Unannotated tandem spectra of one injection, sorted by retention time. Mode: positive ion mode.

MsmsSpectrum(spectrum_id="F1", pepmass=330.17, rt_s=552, ms2={
    190.0323: 1,
    242.0981: 1,
    256.1122: 2,
    268.1578: 2,
    270.1538: 13,
    271.0384: 1,
    284.1176: 7,
    285.0690: 2,
    286.1469: 5,
    294.1491: 5,
    295.0567: 2,
    302.1107: 2,
    312.0938: 100,
    312.9604: 10,
    320.7960: 2
})

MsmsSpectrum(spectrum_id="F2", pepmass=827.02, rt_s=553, ms2={
    299.1650: 4,
    344.3112: 5,
    485.3095: 4,
    590.0798: 5,
    640.9318: 4,
    672.3820: 4,
    680.0638: 4,
    691.0884: 4,
    737.3472: 5,
    738.2081: 6,
    744.3126: 6,
    746.5782: 4,
    747.0849: 5,
    754.5523: 4,
    764.3172: 7,
    765.2968: 7,
    768.2649: 4,
    782.2169: 19,
    783.2574: 24,
    791.0073: 7,
    794.8574: 6,
    796.2888: 5,
    800.0578: 6,
    808.2659: 100,
    809.1905: 94,
    810.0813: 6,
    812.2298: 8,
    817.4059: 5
})

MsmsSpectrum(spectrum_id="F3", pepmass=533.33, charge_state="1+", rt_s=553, ms2={
    240.0984: 2,
    370.3152: 100,
    371.2634: 48,
    372.2488: 6,
    396.2912: 3,
    397.2650: 2,
    400.2952: 24,
    401.2119: 17,
    402.3607: 2,
    412.2787: 4,
    414.4099: 3,
    430.2504: 38,
    431.3288: 23,
    432.4539: 3,
    471.0049: 4,
    472.2906: 4,
    487.1262: 4,
    489.2714: 7,
    490.1534: 2,
    496.2424: 2,
    497.0378: 8,
    497.8268: 4,
    500.9201: 2,
    514.4631: 13,
    515.1747: 49,
    516.1375: 17,
    523.6394: 3,
    524.4378: 2
})

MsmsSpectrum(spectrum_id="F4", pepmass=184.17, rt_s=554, ms2={
    67.0083: 2,
    80.9792: 16,
    83.1173: 5,
    84.9853: 4,
    85.9532: 8,
    94.9705: 21,
    96.9130: 2,
    110.0837: 3,
    111.1328: 2,
    112.0226: 2,
    114.0991: 2,
    121.1287: 2,
    122.0807: 4,
    122.8858: 1,
    123.9769: 47,
    125.9218: 3,
    128.0268: 4,
    137.0454: 62,
    137.9730: 8,
    141.9141: 22,
    143.0293: 3,
    149.1386: 3,
    152.1409: 6,
    155.0430: 51,
    156.0637: 11,
    161.0335: 1,
    166.0426: 100,
    167.1581: 14
})

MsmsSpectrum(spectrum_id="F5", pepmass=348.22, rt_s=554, ms2={
    206.0982: 3,
    220.1243: 4,
    229.0981: 3,
    234.0510: 3,
    258.1620: 4,
    260.0514: 6,
    263.9534: 3,
    270.1117: 8,
    271.0813: 2,
    284.2966: 4,
    286.1424: 8,
    288.2135: 19,
    289.0660: 4,
    292.2309: 3,
    298.1755: 9,
    302.1187: 20,
    303.1011: 6,
    304.1895: 18,
    305.0676: 3,
    306.0538: 3,
    312.1767: 14,
    313.0533: 6,
    316.2551: 32,
    317.3439: 3,
    320.2212: 4,
    330.1738: 100,
    331.0946: 25,
    339.3330: 5
})

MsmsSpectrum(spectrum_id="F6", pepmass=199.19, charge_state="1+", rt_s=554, ms2={
    68.9061: 10,
    69.9284: 7,
    80.9476: 7,
    83.0100: 10,
    83.9896: 10,
    85.9795: 6,
    93.0469: 5,
    93.9961: 5,
    96.0325: 8,
    96.8908: 12,
    98.0196: 15,
    107.0612: 7,
    107.9494: 6,
    110.0806: 6,
    110.9839: 12,
    111.9552: 5,
    125.0283: 8,
    139.0719: 6,
    153.0542: 20,
    154.1895: 5,
    155.1003: 9,
    157.0279: 11,
    157.9114: 25,
    163.0654: 14,
    166.9629: 9,
    171.1668: 17,
    180.9996: 100,
    181.9863: 16
})

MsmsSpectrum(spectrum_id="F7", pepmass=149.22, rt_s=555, ms2={
    93.1170: 16,
    103.0349: 11,
    103.8955: 12,
    107.0095: 22,
    120.9119: 65,
    122.0267: 15,
    131.0332: 100,
    131.9854: 35
})

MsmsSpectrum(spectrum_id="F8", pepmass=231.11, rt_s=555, ms2={
    156.1099: 1,
    171.0784: 4,
    172.1459: 2,
    184.2265: 1,
    185.0729: 7,
    186.0367: 2,
    187.0884: 40,
    189.1603: 4,
    190.0714: 1,
    198.1523: 7,
    198.9320: 1,
    200.1865: 1,
    201.1260: 3,
    203.0216: 3,
    213.0758: 100,
    214.1923: 5,
    216.0039: 33,
    222.1676: 1
})

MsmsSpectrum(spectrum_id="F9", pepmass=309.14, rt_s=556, ms2={
    119.9489: 7,
    150.0943: 3,
    179.9733: 78,
    216.0301: 3,
    222.1890: 3,
    230.1623: 3,
    240.0886: 4,
    244.2977: 3,
    245.2108: 3,
    246.0924: 6,
    247.1732: 4,
    248.0445: 6,
    249.1064: 3,
    250.1219: 4,
    262.0916: 9,
    262.9855: 14,
    264.0390: 8,
    265.0644: 8,
    272.1869: 4,
    273.0049: 9,
    276.1471: 4,
    277.1183: 6,
    280.3260: 5,
    281.1864: 6,
    290.1820: 46,
    291.0526: 100,
    292.0457: 20,
    300.1902: 3
})

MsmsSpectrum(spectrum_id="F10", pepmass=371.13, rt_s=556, ms2={
    184.1748: 3,
    226.0751: 3,
    241.2622: 3,
    273.0752: 3,
    282.2327: 3,
    291.1106: 3,
    297.2726: 3,
    307.0876: 4,
    308.2209: 5,
    309.1509: 5,
    310.1754: 4,
    311.1830: 7,
    312.0269: 4,
    318.3527: 3,
    324.2028: 8,
    325.1243: 16,
    326.1210: 11,
    327.1249: 14,
    328.1733: 7,
    334.1571: 7,
    335.1131: 14,
    336.1454: 3,
    339.1793: 4,
    340.2765: 4,
    343.0705: 4,
    352.2312: 62,
    353.1328: 100,
    354.1037: 23
})

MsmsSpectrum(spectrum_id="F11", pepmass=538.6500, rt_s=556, ms2={
    392.3144: 3,
    411.9814: 3,
    448.3381: 3,
    449.1371: 4,
    451.2777: 5,
    465.1160: 4,
    466.0823: 3,
    474.2617: 3,
    475.0484: 2,
    475.6882: 2,
    476.4008: 5,
    477.3103: 5,
    479.0645: 4,
    484.9017: 3,
    492.1627: 9,
    493.1104: 7,
    494.2318: 13,
    495.0558: 9,
    502.1132: 16,
    503.1116: 19,
    506.2206: 5,
    507.1325: 4,
    519.6574: 4,
    520.2140: 100,
    521.1328: 69,
    522.1155: 6,
    529.3868: 9,
    530.0914: 4
})

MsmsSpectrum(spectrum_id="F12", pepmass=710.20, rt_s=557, ms2={
    485.7988: 5,
    514.1325: 4,
    554.9048: 3,
    572.2408: 4,
    574.1768: 4,
    576.7682: 3,
    580.8433: 4,
    615.5618: 4,
    619.3981: 5,
    629.2295: 3,
    630.1187: 7,
    644.2988: 3,
    646.3361: 4,
    648.1335: 5,
    656.3761: 4,
    663.2739: 4,
    665.4367: 12,
    666.3356: 20,
    667.1306: 3,
    673.8152: 9,
    674.5035: 15,
    677.6725: 5,
    678.3550: 6,
    688.3719: 8,
    691.3068: 37,
    692.0508: 100,
    692.9134: 24,
    701.9167: 10
})

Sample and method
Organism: Spheciospongia vesparium
Acquired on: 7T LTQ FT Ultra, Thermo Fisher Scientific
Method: reverse phase LC, positive ESI, FT-ICR
Setting: near-shore hard bottom reef
Material: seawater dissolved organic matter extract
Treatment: inhalant reef water
Title: MetaboLights MTBLS281 - GNPS Sponge exhalent seawater contains a unique chemical profile of dissolved organic matter
Keywords: Coral reef sea water
Accession: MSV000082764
